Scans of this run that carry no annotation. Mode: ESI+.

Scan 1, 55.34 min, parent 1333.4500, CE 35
(974.572 100%)
(1301.287 55%)
(1180.264 48%)
(1314.771 36%)
(1290.726 30%)
(1260.929 27%)
(1151.254 25%)
(1031.148 24%)

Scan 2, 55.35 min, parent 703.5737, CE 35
(686.351 100%)
(623.805 67%)
(406.177 58%)
(668.520 44%)
(589.569 37%)
(607.591 25%)
(451.122 17%)
(557.290 15%)
(571.903 15%)
(338.851 14%)
(559.384 13%)
(618.832 11%)
(573.122 11%)
(687.552 10%)

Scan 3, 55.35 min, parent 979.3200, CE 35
(940.494 100%)
(952.274 56%)
(963.329 25%)
(906.771 21%)
(922.251 19%)
(930.388 19%)
(655.611 19%)
(963.961 17%)
(937.546 16%)
(966.716 14%)
(959.079 11%)
(816.664 9%)
(855.897 8%)
(790.147 8%)
(961.272 6%)
(893.006 6%)
(927.626 6%)
(468.398 5%)
(384.107 5%)
(525.241 4%)
(908.684 4%)
(678.533 4%)
(835.715 4%)
(604.832 4%)

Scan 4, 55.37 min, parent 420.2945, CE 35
(371.239 100%)
(401.433 60%)
(402.442 53%)
(353.289 40%)
(357.326 26%)
(385.250 16%)
(275.162 15%)
(260.166 14%)
(379.268 14%)
(335.241 13%)
(384.009 10%)
(403.202 10%)
(364.104 10%)
(178.877 10%)
(351.113 9%)
(349.243 9%)
(139.022 9%)
(410.685 8%)
(373.876 8%)
(269.084 8%)
(120.851 7%)
(187.220 7%)
(245.147 6%)
(355.685 6%)
(340.683 5%)

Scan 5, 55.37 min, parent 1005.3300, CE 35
(967.265 100%)
(992.922 18%)
(453.720 16%)
(945.789 11%)
(791.237 8%)

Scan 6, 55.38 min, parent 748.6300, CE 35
(718.129 100%)
(576.460 87%)
(577.376 32%)
(692.499 30%)
(740.825 29%)
(575.457 24%)
(694.404 23%)
(451.433 22%)
(670.847 14%)
(667.636 14%)
(374.323 14%)
(457.453 13%)
(705.006 12%)
(730.390 12%)
(589.263 10%)
(677.163 9%)
(581.440 8%)
(623.304 6%)

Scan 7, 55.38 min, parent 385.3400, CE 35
(367.362 100%)
(349.285 52%)
(350.415 32%)
(373.753 12%)
(376.220 6%)

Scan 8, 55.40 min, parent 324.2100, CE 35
(268.142 100%)

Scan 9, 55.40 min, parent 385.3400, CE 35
(367.381 100%)
(349.375 54%)
(350.363 35%)
(368.377 24%)
(332.339 8%)
(373.782 6%)

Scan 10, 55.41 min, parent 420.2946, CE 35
(371.178 100%)
(402.298 68%)
(339.331 54%)
(384.890 48%)
(353.206 38%)
(357.159 25%)
(367.447 21%)
(388.994 21%)
(269.110 19%)
(401.330 17%)
(357.858 16%)
(265.055 13%)
(336.255 13%)
(379.038 11%)
(246.917 10%)
(227.078 10%)
(295.348 9%)
(375.082 8%)
(374.229 8%)
(274.857 8%)
(403.259 8%)
(314.892 8%)
(411.174 7%)
(181.009 6%)
(380.303 6%)
(203.259 6%)
(245.217 6%)
(210.083 6%)

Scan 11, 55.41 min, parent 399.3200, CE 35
(381.427 100%)
(363.427 55%)
(257.257 18%)
(239.289 7%)
(325.308 5%)

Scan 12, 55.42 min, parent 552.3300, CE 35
(534.348 100%)
(516.389 28%)
(184.095 15%)
(335.214 5%)

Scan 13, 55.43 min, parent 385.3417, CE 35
(367.353 100%)
(349.233 66%)
(350.354 41%)
(368.428 19%)
(332.392 6%)

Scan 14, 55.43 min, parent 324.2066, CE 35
(268.105 100%)

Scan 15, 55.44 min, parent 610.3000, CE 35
(592.335 100%)
(268.221 22%)
(348.176 20%)
(579.466 9%)
(305.042 8%)
(325.333 6%)
(223.214 5%)
(547.941 4%)

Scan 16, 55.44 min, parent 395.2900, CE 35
(377.403 100%)
(359.378 10%)

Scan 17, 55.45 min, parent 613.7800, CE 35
(596.115 100%)
(577.346 48%)
(495.271 43%)
(595.459 36%)
(363.403 32%)
(575.396 23%)
(416.946 23%)
(569.485 22%)
(487.445 21%)
(403.025 20%)
(546.319 17%)
(459.430 16%)
(457.501 14%)
(433.308 14%)
(451.423 10%)
(554.596 10%)
(555.781 7%)

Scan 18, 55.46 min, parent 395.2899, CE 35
(377.335 100%)
(359.278 12%)

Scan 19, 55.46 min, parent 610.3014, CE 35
(592.336 100%)
(348.238 37%)
(268.158 33%)
(305.180 12%)
(223.179 8%)
(225.174 7%)
(325.201 7%)

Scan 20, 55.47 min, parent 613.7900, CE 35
(595.197 100%)
(527.721 62%)
(356.090 46%)
(569.504 46%)
(467.561 40%)
(567.077 33%)
(380.321 31%)
(329.171 28%)
(596.091 26%)
(585.684 24%)
(597.093 24%)
(482.389 24%)
(599.009 22%)
(348.264 21%)
(403.027 19%)
(455.365 18%)
(532.170 16%)
(375.152 15%)
(409.775 14%)
(504.964 14%)
(502.537 13%)
(549.371 13%)
(575.959 13%)
(351.264 13%)
(568.616 13%)
(352.165 11%)
(225.020 11%)
(551.414 11%)

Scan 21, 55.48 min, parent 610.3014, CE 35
(593.361 100%)
(592.345 64%)
(348.298 63%)
(268.215 53%)
(305.112 21%)
(223.102 18%)
(349.264 14%)
(325.239 13%)
(225.102 12%)
(565.340 10%)
(206.980 7%)
(269.225 7%)
(319.994 6%)
(221.069 6%)
(208.114 5%)
(582.847 5%)
(320.903 4%)
(588.034 4%)
(180.091 4%)

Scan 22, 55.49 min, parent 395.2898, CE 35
(377.344 100%)
(359.312 14%)

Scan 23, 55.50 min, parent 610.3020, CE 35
(592.195 100%)
(348.236 32%)
(268.222 31%)
(305.273 6%)

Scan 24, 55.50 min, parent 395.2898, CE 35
(378.305 100%)
(360.328 17%)

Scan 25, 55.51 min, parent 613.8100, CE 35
(595.286 100%)
(380.078 48%)
(492.505 36%)
(484.107 35%)
(363.306 28%)
(550.185 22%)
(535.060 22%)
(568.197 21%)
(454.148 20%)
(559.262 19%)
(306.274 16%)
(421.183 16%)
(283.338 16%)
(577.035 16%)
(517.115 16%)
(528.560 15%)
(601.196 13%)
(353.390 13%)
(594.319 13%)
(417.475 12%)
(379.200 12%)
(552.523 12%)
(545.958 11%)
(522.198 11%)
(567.556 10%)
(269.179 9%)
(582.246 9%)
(383.152 8%)

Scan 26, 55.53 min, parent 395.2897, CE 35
(378.311 100%)
(377.449 22%)
(360.330 20%)

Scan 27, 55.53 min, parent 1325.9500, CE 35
(1288.744 100%)
(1308.819 72%)
(1254.876 56%)
(817.925 32%)
(763.438 25%)
(731.595 18%)
(1281.374 16%)

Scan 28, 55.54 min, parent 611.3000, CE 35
(593.279 100%)
(592.275 72%)
(268.071 60%)
(348.165 44%)
(349.246 26%)
(225.086 19%)
(223.134 17%)
(305.314 14%)
(208.105 13%)
(269.063 11%)
(325.204 10%)
(197.102 6%)
(306.131 5%)
(326.222 5%)
(549.226 5%)
(224.219 4%)

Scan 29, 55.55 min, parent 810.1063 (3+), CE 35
(1961.088 100%)
(1999.716 24%)
(1984.417 17%)
(1991.625 12%)
(1998.544 10%)
(1985.310 7%)

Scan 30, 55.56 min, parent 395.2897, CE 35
(378.305 100%)
(360.320 18%)
(377.502 17%)

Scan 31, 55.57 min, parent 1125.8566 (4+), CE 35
(1989.462 100%)
(1329.265 81%)
(1399.225 74%)
(1049.697 71%)
(1974.050 69%)
(1021.432 69%)
(1077.831 67%)
(1099.661 39%)
(1290.955 35%)
(1042.581 31%)
(1951.701 30%)
(1095.240 27%)
(997.219 19%)
(1977.465 19%)
(1328.632 18%)
(1980.307 16%)
(1437.192 14%)
(1988.428 13%)
(1073.294 13%)
(1931.870 12%)
(1258.305 11%)
(1291.620 11%)
(1436.587 10%)
(888.260 10%)
(1983.750 9%)
(1393.549 9%)
(1944.113 8%)
(1954.218 7%)

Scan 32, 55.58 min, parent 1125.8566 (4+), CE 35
(1329.116 100%)
(1077.757 60%)
(1049.623 58%)
(1021.333 44%)
(997.008 39%)
(1099.592 38%)
(1042.611 37%)
(1984.180 30%)
(1980.935 23%)
(1290.850 23%)
(1398.979 19%)
(1088.638 17%)
(1095.117 13%)
(1970.087 12%)
(1975.310 12%)
(1073.319 11%)
(1436.869 10%)
(1898.485 10%)
(1965.872 10%)
(1257.976 9%)
(1330.038 7%)
(888.112 7%)
(1967.752 7%)
(1035.759 6%)
(1160.203 6%)
(1992.870 6%)
(1003.126 6%)
(1173.427 6%)

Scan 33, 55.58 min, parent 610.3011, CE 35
(593.351 100%)
(592.326 86%)
(268.115 83%)
(348.220 79%)
(305.277 17%)
(225.219 16%)
(325.229 16%)
(223.184 16%)
(349.231 12%)
(208.109 11%)
(269.187 9%)
(251.108 8%)
(304.362 6%)
(567.570 6%)
(548.970 5%)
(306.259 5%)
(207.159 4%)
(530.908 4%)

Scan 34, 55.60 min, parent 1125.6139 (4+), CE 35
(1329.201 100%)
(1049.727 88%)
(1399.296 65%)
(1291.155 63%)
(1077.928 53%)
(1021.574 44%)
(1099.827 42%)
(1095.380 35%)
(997.271 33%)
(1042.767 25%)
(1979.487 21%)
(1977.614 20%)
(1980.405 19%)
(1436.870 15%)
(1997.422 14%)
(1035.812 14%)
(1073.912 13%)
(1999.443 10%)
(1258.270 9%)
(1954.609 8%)
(968.498 8%)
(1330.142 8%)
(1986.784 7%)
(1291.896 7%)
(1961.289 6%)
(1390.435 5%)
(1400.302 5%)
(1078.681 5%)

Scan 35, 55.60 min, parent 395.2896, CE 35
(379.338 100%)
(361.305 19%)
(378.466 15%)
(377.361 5%)

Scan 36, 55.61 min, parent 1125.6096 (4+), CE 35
(1329.146 100%)
(1399.067 64%)
(1919.507 53%)
(1049.588 53%)
(1077.875 47%)
(1021.408 44%)
(1291.115 39%)
(1099.760 36%)
(1978.920 34%)
(1042.485 30%)
(1095.097 23%)
(997.319 19%)
(1437.050 14%)
(1981.467 13%)
(1921.948 11%)
(1998.801 9%)
(1073.496 9%)
(1399.821 9%)
(1969.535 9%)
(1291.861 9%)
(1258.369 8%)
(1986.530 8%)
(1966.188 7%)
(1939.741 6%)
(1897.150 6%)
(1968.077 6%)
(1036.444 6%)
(1973.773 6%)

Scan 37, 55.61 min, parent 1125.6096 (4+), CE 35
(1328.993 100%)
(1972.991 86%)
(1399.021 64%)
(1049.501 53%)
(1077.685 50%)
(1042.644 46%)
(1290.944 42%)
(1021.340 41%)
(997.085 29%)
(1436.768 24%)
(1858.364 21%)
(1992.887 16%)
(1099.541 15%)
(1095.138 15%)
(1915.552 14%)
(1961.372 11%)
(1984.979 11%)
(1078.348 11%)
(1911.217 10%)
(1002.709 10%)
(1258.198 9%)
(1918.599 8%)
(1994.507 7%)
(1990.285 7%)
(1035.855 7%)
(1102.732 6%)
(1940.037 6%)
(1278.139 6%)

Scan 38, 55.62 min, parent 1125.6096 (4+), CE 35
(1329.447 100%)
(1049.799 70%)
(1078.316 55%)
(1399.504 48%)
(1291.361 48%)
(1021.650 42%)
(997.289 34%)
(1099.996 31%)
(1042.645 26%)
(1095.295 25%)
(1437.042 21%)
(1943.675 18%)
(1987.905 15%)
(1043.264 13%)
(1073.725 12%)
(1398.797 12%)
(1328.733 11%)
(1916.736 8%)
(1077.590 8%)
(1258.253 8%)
(1071.317 7%)
(1290.601 6%)
(1966.095 6%)
(1160.616 5%)
(1998.037 5%)
(1985.172 4%)
(1002.931 4%)
(1036.124 4%)

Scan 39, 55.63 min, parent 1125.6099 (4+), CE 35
(1329.001 100%)
(1399.180 86%)
(1078.026 82%)
(1049.613 72%)
(1291.144 66%)
(997.192 50%)
(1021.475 45%)
(1916.200 42%)
(1329.699 41%)
(1042.675 34%)
(1099.828 34%)
(1899.459 25%)
(1436.926 25%)
(1957.395 20%)
(1095.598 18%)
(1073.616 16%)
(1094.854 10%)
(888.119 9%)
(1884.522 8%)
(1982.118 7%)
(1179.779 7%)
(1990.337 6%)
(1389.750 5%)
(1394.069 5%)
(1002.772 5%)
(1801.798 4%)
(1909.676 4%)
(1437.626 4%)

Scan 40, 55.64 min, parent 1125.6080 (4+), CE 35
(1328.998 100%)
(1077.937 86%)
(1021.549 69%)
(1049.993 68%)
(1291.310 65%)
(1329.616 63%)
(1042.771 63%)
(1964.336 55%)
(1399.180 53%)
(1099.953 49%)
(997.350 36%)
(1437.142 30%)
(1049.281 29%)
(1399.841 24%)
(1095.377 22%)
(1436.482 15%)
(1258.113 13%)
(1999.522 13%)
(1290.662 13%)
(1977.002 12%)
(1073.506 11%)
(1973.802 11%)
(1961.308 8%)
(1035.655 8%)
(1885.123 7%)
(1070.703 7%)
(1178.365 7%)
(1160.645 6%)

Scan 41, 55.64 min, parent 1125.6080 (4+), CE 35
(1329.023 100%)
(1049.652 70%)
(1077.833 66%)
(1399.156 60%)
(1021.333 52%)
(1290.886 43%)
(1042.640 31%)
(1099.777 27%)
(997.032 27%)
(1987.976 26%)
(1900.142 26%)
(1436.728 25%)
(1095.164 23%)
(1937.111 11%)
(1931.867 11%)
(1225.060 10%)
(1913.239 9%)
(1973.234 7%)
(1070.696 7%)
(1073.580 7%)
(1935.173 7%)
(1393.897 7%)
(888.064 7%)
(1960.489 6%)
(1953.845 5%)
(1319.678 5%)
(1035.862 5%)
(1296.438 5%)

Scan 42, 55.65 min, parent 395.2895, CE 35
(379.278 100%)
(361.368 22%)
(377.412 5%)

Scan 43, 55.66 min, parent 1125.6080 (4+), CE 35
(1329.368 100%)
(1049.855 70%)
(1399.382 59%)
(1078.096 55%)
(1021.659 40%)
(1042.824 33%)
(1291.598 28%)
(1437.234 26%)
(1099.790 26%)
(997.394 22%)
(1095.300 21%)
(1887.856 16%)
(1290.933 16%)
(1073.675 10%)
(1258.181 8%)
(1036.269 6%)
(1328.594 6%)
(1985.575 5%)
(996.792 5%)
(1866.561 5%)
(888.219 4%)
(1003.043 4%)

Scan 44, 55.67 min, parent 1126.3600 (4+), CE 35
(1049.757 100%)
(1329.092 100%)
(1399.337 87%)
(1078.012 81%)
(1021.601 58%)
(1965.092 57%)
(1099.730 47%)
(1291.199 47%)
(1329.785 41%)
(1930.194 33%)
(1042.723 33%)
(997.350 29%)
(1436.620 20%)
(1888.831 19%)
(1036.064 16%)
(1095.129 15%)
(1437.487 15%)
(1073.678 10%)
(1291.857 9%)
(1258.175 9%)
(1990.317 8%)
(1095.816 8%)
(888.203 8%)
(1958.603 7%)
(1074.361 7%)
(1071.091 6%)
(1893.035 6%)
(1393.639 6%)

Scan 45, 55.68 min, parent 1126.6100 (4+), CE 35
(1329.327 100%)
(1078.092 70%)
(1049.854 62%)
(1291.457 45%)
(1021.601 44%)
(1399.077 40%)
(997.323 38%)
(1042.877 36%)
(1399.788 29%)
(1095.420 25%)
(1099.726 19%)
(1436.987 16%)
(1973.111 13%)
(1073.637 10%)
(1258.168 9%)
(1944.285 6%)
(1100.439 6%)
(1437.670 6%)
(1003.085 6%)
(1036.316 5%)
(1330.398 5%)
(888.261 5%)
(1979.959 5%)
(1987.114 5%)
(968.781 4%)

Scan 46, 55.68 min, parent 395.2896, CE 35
(379.250 100%)
(361.346 18%)
(377.265 6%)

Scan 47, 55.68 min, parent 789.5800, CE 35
(604.597 100%)
(666.548 23%)
(714.690 21%)
(767.263 15%)
(603.391 14%)
(395.338 12%)
(744.351 11%)
(751.446 10%)
(408.500 9%)
(729.440 8%)

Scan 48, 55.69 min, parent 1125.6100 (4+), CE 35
(1328.934 100%)
(1889.912 61%)
(1959.448 56%)
(1049.471 51%)
(1042.473 44%)
(1999.702 36%)
(1398.997 33%)
(997.028 28%)
(1077.913 25%)
(1291.118 24%)
(1981.724 23%)
(1095.146 22%)
(1990.717 20%)
(1206.108 18%)
(1099.912 17%)
(1021.437 12%)
(1258.101 12%)
(1160.324 10%)
(1997.720 10%)
(1992.875 10%)
(992.722 9%)
(997.758 9%)
(1907.323 8%)
(943.760 7%)
(1296.787 7%)
(1041.649 7%)
(1436.516 7%)
(1975.963 7%)

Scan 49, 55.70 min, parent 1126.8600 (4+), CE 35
(1329.350 100%)
(1049.884 72%)
(1078.228 58%)
(1291.583 56%)
(1399.437 55%)
(1021.675 49%)
(1043.015 40%)
(1099.909 29%)
(1953.162 22%)
(1330.244 20%)
(1095.494 19%)
(1437.154 18%)
(997.824 17%)
(997.185 16%)
(1997.817 14%)
(1400.192 13%)
(1073.664 11%)
(1036.182 11%)
(1290.756 8%)
(1958.909 7%)
(1258.350 7%)
(1393.690 5%)
(1071.192 5%)
(1003.044 5%)
(993.128 4%)

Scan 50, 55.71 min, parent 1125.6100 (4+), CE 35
(1328.932 100%)
(1077.647 64%)
(1398.860 55%)
(1021.286 42%)
(1999.012 38%)
(1949.385 33%)
(1937.852 33%)
(1049.666 30%)
(1099.349 29%)
(1933.522 29%)
(1951.706 26%)
(1975.385 25%)
(1042.507 24%)
(1095.034 24%)
(997.008 18%)
(1290.900 18%)
(1924.014 16%)
(1967.803 13%)
(1984.885 10%)
(1945.374 10%)
(1957.955 10%)
(1436.740 9%)
(1073.413 9%)
(1276.155 9%)
(1959.007 8%)
(1401.345 8%)
(1296.938 8%)
(943.741 8%)

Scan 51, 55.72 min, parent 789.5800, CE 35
(604.572 100%)
(772.021 53%)
(603.536 39%)
(769.667 32%)
(744.403 28%)
(748.013 26%)
(327.296 16%)
(776.212 15%)
(737.380 14%)
(359.183 12%)
(545.250 11%)
(762.351 9%)
(658.467 8%)
(753.563 7%)
(778.650 7%)
(379.459 7%)
(390.377 7%)
(593.529 6%)
(763.610 6%)
(657.541 6%)
(471.269 6%)
(699.209 5%)

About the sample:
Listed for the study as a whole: food metagenome, blank sample
Acquired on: LTQ-FT (Thermo Fisher Scientific)
Sample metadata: organism: food metagenome; food: Bread
Project: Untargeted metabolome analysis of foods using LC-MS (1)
